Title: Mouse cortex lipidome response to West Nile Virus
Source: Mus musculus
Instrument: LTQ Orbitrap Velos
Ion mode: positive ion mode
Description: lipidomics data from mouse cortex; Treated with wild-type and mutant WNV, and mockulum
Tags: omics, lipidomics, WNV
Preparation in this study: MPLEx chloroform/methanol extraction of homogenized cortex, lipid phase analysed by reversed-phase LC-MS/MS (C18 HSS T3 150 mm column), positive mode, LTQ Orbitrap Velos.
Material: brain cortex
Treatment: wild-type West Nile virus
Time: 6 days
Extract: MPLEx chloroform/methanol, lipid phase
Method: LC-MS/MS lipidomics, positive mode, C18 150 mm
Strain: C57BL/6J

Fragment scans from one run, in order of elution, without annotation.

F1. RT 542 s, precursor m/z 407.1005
351.0063 100
389.2684 6
352.0061 5
323.2377 3

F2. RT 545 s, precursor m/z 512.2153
494.3778 100
495.3293 71
467.4756 51
490.4564 27
454.4129 26
466.4412 23
450.2355 20
319.2195 19
449.3341 19
414.1331 17
452.4464 16
350.3116 15
412.4308 14
394.3532 13
262.1749 13
465.5598 13
359.3396 13
493.3847 12
327.2700 11
385.3793 11
484.5190 10
477.4339 9
298.2019 8
436.3058 8
382.2650 8
300.2362 8
403.3705 7
227.1190 7

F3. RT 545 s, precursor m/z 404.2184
321.1717 100
387.2180 53
221.1091 23
206.0724 22
370.1954 13
386.1433 12
338.2592 9
187.1877 8
170.0445 8
312.0529 7
144.0488 7
108.9326 7
311.8539 7
152.9538 7

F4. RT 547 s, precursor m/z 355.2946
337.3304 100
267.0134 95
243.2120 28
255.0306 23
284.8518 15
299.0986 15
310.2925 11
309.3522 11
147.1868 9
294.9538 7
187.2067 6
177.0312 6
258.3124 5
297.1199 5

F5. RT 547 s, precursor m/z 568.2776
495.1895 100
439.1251 43
369.1821 25
184.0733 13
313.1194 10
219.1200 4
324.6731 4
457.8638 4
230.8696 4
164.8290 4
389.7033 4
128.0122 3
108.9922 3
182.2351 3

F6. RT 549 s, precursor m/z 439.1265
313.1192 100
439.1267 47
195.0411 16
127.0152 10
283.1087 10
227.0462 8
179.0462 8
209.0567 5
257.0567 4
383.0647 4
175.0151 3
239.0462 2
181.0254 2

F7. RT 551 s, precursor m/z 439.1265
313.1187 100
383.1446 24
194.9478 10
421.3193 9
283.1255 6
208.9823 3
327.0029 3
314.1446 3

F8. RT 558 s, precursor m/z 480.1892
463.1742 100
462.4187 46
461.3995 14
435.3658 10
309.1838 9
424.1361 6
448.2829 6
444.3152 5
423.2354 5
434.4066 3
351.9669 3
292.3408 3
417.2971 3
445.3644 3
170.1006 2
201.1230 2
464.1302 2
311.3011 2

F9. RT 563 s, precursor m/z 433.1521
378.0702 100
377.0262 30
321.9581 28
389.1983 25
280.0385 24
320.9532 23
244.8824 14
216.0757 10
279.0789 8
224.0553 7
416.3030 7
223.0088 7
336.1890 6
245.9059 5
388.2373 4
215.1541 4
322.9437 4
417.3687 3
226.9550 3
272.2333 2
159.0246 2
398.2737 2

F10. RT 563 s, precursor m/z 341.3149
323.2364 100
258.0896 47
324.3412 43
249.2014 22
285.3181 19
240.0360 16
312.9788 16
170.1860 16
283.1201 14
111.1423 13
325.0932 12
189.1496 7
206.1075 7
310.2679 6
267.0193 4
199.0734 4
277.1361 3
287.1094 3
161.0472 3
166.1304 2

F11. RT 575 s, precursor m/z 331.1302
275.0641 100
174.9715 69
231.0306 50
227.0847 11
181.0157 9
83.1160 7
301.2058 3

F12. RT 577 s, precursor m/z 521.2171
503.2576 100
504.4304 59
350.3100 21
465.2950 12
334.2733 12
318.1469 12
320.2702 10
488.5426 9
405.3652 9
451.0656 9
433.1918 9
303.3052 9
463.2659 9
486.4501 8
381.3786 8
376.2297 8
474.5648 7
512.3762 7
407.3110 6
436.3597 6
459.3228 6
391.1927 6
369.3041 5
304.3262 5
438.3079 5
332.1990 4
473.3202 4
379.4608 4

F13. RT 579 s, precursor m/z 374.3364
276.2402 100
293.1496 63
356.3245 34
294.1761 29
329.3098 27
275.2070 27
311.2944 12
248.2130 9
357.2682 9
328.4017 9
315.3788 8
172.0802 7
150.0732 7
154.0115 6
258.1661 6
336.1736 6
338.2593 5
179.1117 5
279.2282 5
157.0562 5
230.2460 5
166.1174 5
289.1581 5
240.0515 4
192.0896 4
149.0048 4
132.9267 4
255.2386 4

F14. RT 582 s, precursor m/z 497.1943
497.1959 100
441.1328 58
371.1877 37
440.1308 18
315.1253 11
370.1851 11
369.1817 10
314.1227 7
313.1195 6
181.0261 5
285.1150 4
127.0152 3
179.0466 3
195.0411 2
283.1086 2
385.0688 2
284.1116 2
182.0288 2
439.1284 2
209.0564 2
183.0300 2
180.0497 1

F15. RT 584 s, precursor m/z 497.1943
441.1497 100
440.1461 31
371.2007 13
479.4441 9
439.1898 6
369.1923 5
370.2720 4
480.4013 3
315.2137 2

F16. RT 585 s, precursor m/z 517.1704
499.3495 100
471.4306 38
500.4142 30
485.5486 26
316.1837 22
459.1094 20
482.3271 17
432.1511 13
461.3351 12
498.3887 12
472.4114 11
454.2444 11
417.3235 10
429.6550 10
318.2180 8
484.5138 8
440.9161 8
376.2031 8
348.2989 7
300.0657 7
508.9546 7
427.2592 7
295.1228 6
446.3517 6
359.2665 6
374.2066 6
449.1444 6
158.9601 6

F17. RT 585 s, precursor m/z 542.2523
497.1953 100
441.1324 44
371.1873 21
440.1296 16
496.1937 13
369.1812 7
370.1848 7
315.1246 6
129.1020 4
313.1196 4
314.1216 4
439.1265 3

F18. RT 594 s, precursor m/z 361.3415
343.3002 100
316.3057 52
329.2858 26
269.3111 18
344.1360 12
359.3107 11
233.1507 10
221.2196 8
278.1259 8
177.0721 7
227.1765 6
193.2032 6
333.1317 6
243.2881 5
271.2624 5
135.1184 5
317.1292 5
330.1093 4
157.0892 4
307.2159 4
341.2843 4
315.2772 3
185.0967 3
222.1773 3
235.1445 3
247.2703 3
188.0974 2
201.1248 2

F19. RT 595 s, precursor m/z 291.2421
274.1697 100
273.2166 69
256.0732 15
206.1021 12
163.2044 12
208.0270 10
165.1723 7
193.1683 7
233.1212 7
255.2222 7
151.0543 6
275.1038 6
221.1799 6
185.2158 6
207.1622 6
249.1046 5
192.1197 5
246.2277 5
198.9722 5
137.0869 4
154.1581 3
235.0252 3
170.1927 3
95.1265 3
228.2705 3
257.2000 2
132.9234 2
152.1420 2

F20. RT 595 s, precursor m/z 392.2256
392.2268 100
222.0850 24
237.1956 15
221.0916 3
361.1845 2
238.1987 2
154.1222 2
220.0879 2
156.0385 2
344.1579 1
184.1111 1
208.0687 1
149.0229 1
251.1117 1
171.1497 1
295.1377 1

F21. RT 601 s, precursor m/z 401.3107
383.3484 100
365.3484 38
301.3192 26
355.3439 20
384.3163 12
319.1289 9
233.0076 8
363.3510 8
300.2426 7
285.3316 7
341.0384 7
247.0573 7
256.1460 6
275.2964 6
317.2437 6
373.1498 5
299.2441 5
185.1634 5
175.0687 5
318.1584 5
191.0728 5
201.2324 5
258.2836 4
231.1456 4
287.1971 4
343.1670 4
357.1647 4
176.1406 4

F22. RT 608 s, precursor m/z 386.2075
341.2173 100
369.2002 55
293.1957 8
185.0130 5
367.3871 3
294.2732 2
276.3157 2
350.3187 2

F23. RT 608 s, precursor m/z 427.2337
269.1707 100
287.1627 22
409.2561 19
129.0536 16
382.3241 3
410.2983 3
251.2735 2

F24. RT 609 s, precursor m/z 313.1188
257.0712 100
83.0871 43
174.9680 35
295.3075 15
227.0880 11
283.2171 8
294.2394 6
231.2008 5
296.2393 5
277.3457 3
170.0260 3
205.0431 3

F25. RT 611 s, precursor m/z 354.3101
336.1595 100
103.0573 67
175.1072 58
337.3325 37
253.2996 26
311.1378 14
309.1553 14
194.0582 14
163.0679 13
169.0733 10
269.0694 10
312.2250 9
319.2943 9
188.0736 8
204.1801 8
248.2035 8
167.1423 6
168.0575 6
150.0840 3
251.0322 3
125.1186 3

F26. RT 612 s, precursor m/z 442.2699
425.3396 100
424.2566 96
397.2844 79
360.3723 56
323.2817 50
283.3558 44
270.1837 30
382.1592 29
426.3700 20
384.4722 20
410.3573 19
329.1151 19
406.1901 19
379.3594 18
289.2225 17
370.1622 16
208.2447 16
128.9877 16
247.1361 16
254.1396 15
284.1581 14
369.3597 13
380.2681 12
226.1280 10
325.3999 10
361.3808 10
351.2384 9
291.2604 9

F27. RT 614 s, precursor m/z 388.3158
220.0879 100
332.1328 17
261.2216 5
247.0972 5
152.0261 4
175.0142 4
331.1274 4
231.0804 3
131.1729 3
106.8542 3
330.8378 3
339.9906 3
307.7842 2
307.8061 2

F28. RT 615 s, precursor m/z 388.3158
343.2024 100
332.2372 18
342.3705 11
370.3444 11
326.1765 10
278.3474 8
220.0940 8
331.2186 8
315.1962 8
214.1595 8
371.2408 7
304.1146 7
352.2759 7
221.2477 6
238.2033 5
325.2425 5
128.9008 4
290.1200 4
262.9870 4
199.2045 3
163.8640 3
289.1426 3
294.1658 3
329.2070 3
296.3343 3
314.1142 3
200.0504 2
277.0522 2

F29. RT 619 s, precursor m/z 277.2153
260.1809 100
261.2581 44
259.1798 36
249.2525 27
179.1273 19
137.1248 16
242.2410 15
161.1423 14
177.1384 13
135.0885 9
231.2007 9
149.0785 9
241.2220 8
243.1650 8
196.1137 7
233.0721 7
148.1006 6
235.2658 6
217.1520 6
232.2792 5
175.0910 5
221.0643 5
162.0978 5
109.0827 5
176.0487 5
222.1301 4
163.1280 4
207.1094 4

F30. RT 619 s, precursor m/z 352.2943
152.0678 100
210.1094 43
166.0835 38
123.0651 28
94.0262 27
124.0730 22
236.1255 11
109.0259 9
165.1116 8
194.1145 6
151.0959 6
198.0417 6
254.1044 5
335.2925 4
334.2292 4
180.0981 4
294.2430 4
184.0255 4
152.1016 3
350.2294 3
316.2241 3
295.2736 3
170.0111 3
109.1011 3
153.0762 3
336.2765 2
279.2300 2
208.0922 2

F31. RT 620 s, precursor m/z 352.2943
210.0466 100
152.0881 37
335.2592 36
180.1821 27
334.3299 26
251.1906 19
166.0069 16
194.0306 15
208.0055 13
289.6932 11
165.0752 11
296.2322 9
124.0107 8
254.0858 7
236.2194 5
137.1437 4
131.0514 4
282.8760 4

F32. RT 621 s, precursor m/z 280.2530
263.1985 100
245.1830 39
262.1849 23
244.2497 6
224.2834 4
243.2971 4
164.1463 4
263.8849 3
185.1262 3
178.1558 3
209.2494 3
172.1214 3
221.2051 2
180.2043 2
205.8577 2
138.0910 2
170.1970 2
167.1743 2
152.1096 2
156.1279 2
184.1893 2
198.1356 2

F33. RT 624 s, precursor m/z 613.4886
595.4612 100
577.5554 68
358.0315 40
357.0758 36
356.0421 33
596.2712 13
555.4724 12
581.4442 11
527.3804 8
317.9379 7
513.2792 7
578.7668 6
553.3969 6
445.4215 5
529.1151 5
568.2057 5
355.1072 5
370.3572 5
473.4862 5
557.3069 5
201.2094 4
512.3100 4
284.0535 4
386.2766 4
494.2935 4
534.6599 4
336.2158 3
551.2815 3

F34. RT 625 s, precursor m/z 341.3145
278.1772 100
293.2200 84
324.1725 65
182.0323 48
294.2149 12
323.2480 11
196.1285 9
166.1207 9
275.2549 8
114.0199 8
128.0538 5
142.1696 4
306.2302 4
208.1630 4
185.1477 3
238.1100 3
140.1093 3
121.0716 3
288.2003 2
295.2754 2
252.1548 2
296.1583 2
260.2297 2
152.1129 2
138.0518 2

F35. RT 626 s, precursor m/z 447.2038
391.0870 100
353.1324 69
430.2967 6
429.2871 4
297.1555 3
335.1114 3

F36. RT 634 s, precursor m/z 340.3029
338.2060 100
322.2106 76
240.1325 25
228.1322 17
216.0951 10
194.1150 10
206.1153 9
316.2253 6
146.0275 6
228.0941 4
340.2995 4
294.1874 4
325.8652 4
149.9068 3
139.9267 3
214.1152 3
188.1355 3
278.2289 3

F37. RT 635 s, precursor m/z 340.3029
340.3046 100
322.2799 64
240.2252 15
194.1325 12
228.1703 10
216.1802 6
118.1029 5
188.1852 4
338.3349 4
325.1906 3
305.2370 2
316.1740 2

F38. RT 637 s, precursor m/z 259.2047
241.2838 100
175.1809 37
231.1349 29
161.1457 12
189.2411 9
159.0550 8
259.2047 8
242.2375 4
147.1939 4
133.0828 4
171.1698 4
157.1951 3
217.2593 3
161.8801 2

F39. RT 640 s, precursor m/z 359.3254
314.2433 100
296.3428 31
341.1670 16
327.2329 4
342.1731 3
278.3423 3
295.3582 3
141.0581 3
148.0417 2
317.3405 2

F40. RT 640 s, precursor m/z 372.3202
336.2498 100
228.1670 48
246.1780 47
300.2244 37
282.2138 31
245.1737 27
227.1633 25
316.1395 19
129.0545 14
111.0431 13
194.1146 12
216.1212 9
182.1589 8
327.0777 7
112.0466 7
164.1510 6
215.9853 5
247.7382 5
283.1988 5
286.1464 5
115.1031 4
270.2111 4
160.7994 4

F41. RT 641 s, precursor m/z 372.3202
300.1691 100
354.3193 65
336.2070 53
327.1709 33
316.1852 28
299.2471 24
260.1182 15
356.1977 13
309.2517 11
355.3035 10
259.1452 9
315.2004 9
227.2745 8
282.2950 8
295.2905 8
242.2040 7
340.2052 5
228.0953 5
128.9812 5
171.9934 4
294.2293 4
313.1536 3
173.1341 3
148.0049 3
314.1281 3
301.1186 3
147.0509 3
312.1541 3

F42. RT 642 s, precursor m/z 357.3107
312.1938 100
294.1154 34
339.2081 14
311.3308 5
340.1971 5
276.2156 4
259.2590 4
315.2120 3
321.3680 3
329.4053 3
265.2150 2

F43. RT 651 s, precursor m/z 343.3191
326.1855 100
325.2310 51
261.1320 36
223.0233 20
240.0945 18
225.0541 17
139.0563 15
243.0724 14
269.1925 11
211.1715 11
297.2822 9
133.0810 9
327.3170 7
295.2963 7
126.1019 7
184.0371 7
123.0425 6
187.1866 6
228.2808 6
289.1308 5

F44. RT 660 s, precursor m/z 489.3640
471.3716 100
349.2179 53
472.3698 25
348.2395 22
306.2915 11
444.1886 11
318.3726 8
290.2670 8
195.0777 8
347.3822 7
433.2499 7
401.0525 6
332.2937 6
221.1823 6
207.1240 5
350.1559 5
455.4997 5
429.5032 4
321.3623 3
457.3593 3
436.3360 3
235.1525 3
292.2253 3
222.2374 3
454.4064 3
289.2162 2
194.0172 2
415.0696 2

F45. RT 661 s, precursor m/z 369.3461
327.0776 100
313.1189 54
257.0566 13
369.3490 13
227.0466 12
328.0816 10
198.1844 5
361.4218 5
237.2278 5
354.4037 5
198.9540 5
332.1796 5
364.2780 5
304.0052 5
173.8439 4
276.7420 4
161.8145 4
147.1148 4

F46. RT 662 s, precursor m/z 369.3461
313.0872 100
351.3270 23
327.0878 21
324.3360 17
257.0586 11
296.2948 11
337.3355 8
352.2280 8
311.3277 6
283.1089 5
226.9604 4
321.2532 4
271.1363 3
327.7882 3
281.2139 3
306.2288 3
233.2172 2
334.1868 2
309.2463 2
322.2844 2
285.2201 2

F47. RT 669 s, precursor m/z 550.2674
449.1479 100
393.0850 73
517.3585 5
337.0230 4
270.1299 4
320.2543 4
252.1198 4
518.3609 3
260.9913 2
101.0594 2
206.1147 2

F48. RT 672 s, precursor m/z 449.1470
393.0302 100
432.3304 93
414.3170 20
431.3351 10
430.3754 3
415.3353 3

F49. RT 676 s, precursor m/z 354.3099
175.0606 100
309.2619 89
337.3366 85
336.4176 72
103.0198 51
319.3195 23
318.3219 20
280.2355 18
291.2934 18
226.1736 17
266.9513 17
298.7141 15
295.9996 15
119.1009 12
304.2521 11
97.1187 9
233.1843 9
308.2450 9
294.3473 9
221.1734 7
185.1915 7
211.2528 6
323.2299 6
272.2241 5
203.8727 5
290.2751 5
284.0565 5
244.1339 4

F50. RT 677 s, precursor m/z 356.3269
338.3418 100
339.3222 89
293.1370 88
311.3083 77
267.9662 36
216.1372 30
297.6948 24
238.1505 24
322.1325 23
241.0735 22
280.3016 21
310.2732 19
321.3022 18
200.1835 16
244.8159 14
320.3621 14
203.1219 13
354.0373 12
300.2219 12
286.0692 11
286.9352 11
194.0248 10
228.1895 10
181.0550 10
296.2967 9
142.9889 9
254.9684 8
300.8727 8

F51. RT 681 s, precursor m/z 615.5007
528.3264 100
597.4482 58
510.2651 33
527.1879 19
509.2954 11
598.2554 11
557.4058 9
556.5869 7
539.4687 7
280.0994 7
579.5645 7
358.2579 6
517.5384 5
529.9973 4
600.5262 4
571.6397 4
559.1519 4
284.2991 4
521.3366 3
541.4328 3
355.2368 3
569.3958 3
613.3506 3
495.2531 3
260.1204 3
318.2797 3
587.3408 3
236.0691 3
